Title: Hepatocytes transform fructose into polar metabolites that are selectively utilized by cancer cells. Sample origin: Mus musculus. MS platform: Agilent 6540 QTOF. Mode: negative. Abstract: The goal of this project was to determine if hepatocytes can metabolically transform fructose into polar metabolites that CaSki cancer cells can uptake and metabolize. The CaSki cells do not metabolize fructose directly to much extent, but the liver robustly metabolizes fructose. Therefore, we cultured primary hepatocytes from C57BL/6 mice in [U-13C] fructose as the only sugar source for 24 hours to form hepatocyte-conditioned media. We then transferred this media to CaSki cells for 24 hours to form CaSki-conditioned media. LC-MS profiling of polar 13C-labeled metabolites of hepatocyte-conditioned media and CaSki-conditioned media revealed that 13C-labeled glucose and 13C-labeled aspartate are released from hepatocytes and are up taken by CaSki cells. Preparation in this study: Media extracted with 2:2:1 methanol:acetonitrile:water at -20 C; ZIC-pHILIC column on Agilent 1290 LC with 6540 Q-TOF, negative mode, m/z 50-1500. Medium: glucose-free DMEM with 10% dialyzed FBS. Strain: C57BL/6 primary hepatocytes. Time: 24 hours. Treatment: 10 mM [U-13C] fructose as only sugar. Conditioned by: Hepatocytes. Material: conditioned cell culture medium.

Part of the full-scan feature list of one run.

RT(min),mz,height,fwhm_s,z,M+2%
1.34,713.313,9.0e2,6,-,-
1.34,628.334,8.2e2,4,-,-
1.36,185.081,2.9e3,11,-,-
1.36,582.346,2.3e3,8,-,-
1.36,580.320,2.0e3,9,2,-
1.36,315.169,9.8e2,5,-,-
1.36,151.035,9.0e2,8,-,-
1.36,397.341,8.9e2,7,-,-
1.37,225.018,2.8e3,5,-,-
1.37,290.991,2.6e3,5,-,-
1.37,330.983,1.8e3,6,-,-
1.37,898.210,1.3e3,12,-,-
1.37,107.934,1.1e3,8,-,-
1.37,578.318,1.0e3,5,-,-
1.37,640.314,7.0e2,4,-,-
1.39,559.340,1.9e3,6,-,-
1.39,684.277,1.6e3,8,-,-
1.39,207.010,1.3e3,4,-,-
1.39,1098.665,1.3e3,65,-,-
1.39,1085.326,1.0e3,7,-,-
1.41,147.085,1.5e3,5,-,-
1.41,324.986,1.4e3,24,-,-
1.41,213.967,1.2e3,4,-,-
1.41,633.794,1.1e3,9,-,-
1.41,1109.638,1.0e3,25,-,-
1.41,346.877,8.7e2,5,-,-
1.41,971.694,8.4e2,7,-,-
1.41,1226.617,6.9e2,5,-,-
1.42,482.155,1.5e3,6,-,-
1.42,792.744,1.1e3,8,-,-
1.42,789.762,9.6e2,8,-,-
1.44,676.104,2.7e3,4,-,-
1.44,176.921,1.8e3,4,-,-
1.44,131.072,1.4e3,6,-,-
1.44,178.919,1.4e3,4,-,-
1.44,898.701,1.2e3,9,-,-
1.44,845.723,9.5e2,13,-,-
1.46,171.015,3.0e3,4,-,-
1.46,394.983,2.3e3,10,-,-
1.46,698.082,1.9e3,4,-,-
1.46,782.069,1.6e3,5,-,-
1.46,280.985,1.0e3,13,-,-
1.47,619.882,2.5e3,4,-,-
1.47,732.923,2.2e3,4,-,-
1.47,494.417,1.6e3,4,-,-
1.47,273.060,1.3e3,6,-,-
1.47,982.001,1.0e3,54,-,-
1.49,461.950,2.5e3,4,-,-
1.49,428.961,2.2e3,4,-,-
1.49,435.061,2.1e3,4,-,-
1.49,413.083,1.7e3,4,-,-
1.49,429.630,1.7e3,6,-,-
1.49,801.310,1.5e3,6,-,-
1.49,1182.629,1.3e3,14,-,-
1.49,178.964,1.0e3,7,-,-
1.50,99.044,1.6e3,32,-,-
1.50,1288.579,1.2e3,13,-,-
1.50,1076.664,1.1e3,26,-,-
1.52,240.090,1.8e3,8,-,-
1.52,479.835,1.3e3,15,-,-
1.52,1078.669,8.0e2,12,-,-
1.54,174.960,2.4e3,16,-,-
1.54,196.941,1.8e3,14,-,-
1.54,364.880,1.8e3,15,-,-
1.54,324.888,1.5e3,14,-,-
1.54,393.865,1.5e3,6,-,-
1.54,789.738,1.0e3,7,-,-
1.54,683.782,8.0e2,9,-,-
1.54,691.760,6.9e2,10,-,-
1.55,368.031,2.4e3,6,-,-
1.55,446.848,1.2e3,13,-,-
1.55,767.763,8.3e2,5,-,-
1.57,368.888,2.4e3,99,-,-
1.57,258.918,1.8e3,6,-,-
1.57,131.970,9.5e2,17,-,-
1.57,792.737,9.4e2,9,-,-
1.57,485.858,7.4e2,12,-,-
1.59,356.908,2.7e3,107,-,-
1.59,580.318,1.9e3,21,-,-
1.59,932.707,1.9e3,24,-,-
1.59,461.035,1.4e3,7,-,-
1.59,536.818,1.4e3,16,-,-
1.59,1038.669,1.1e3,24,-,-
1.59,1107.311,8.8e2,15,-,-
1.59,169.101,8.6e2,7,-,-
1.59,104.044,8.5e2,5,-,-
1.59,873.710,8.4e2,15,-,-
1.59,309.953,7.2e2,6,-,-
1.60,547.835,2.2e3,26,-,-
1.60,346.873,1.8e3,8,-,-
1.60,430.849,1.6e3,17,-,-
1.60,1014.998,1.1e3,17,-,-
1.60,972.681,1.1e3,8,-,-
1.60,642.776,7.3e2,6,-,-
1.60,377.990,7.3e2,6,-,-
1.62,143.034,2.1e3,21,-,-
1.62,860.049,2.1e3,26,-,-
1.62,686.788,1.6e3,12,-,-
1.62,739.763,1.4e3,88,-,-
1.62,1037.151,1.3e3,11,-,-
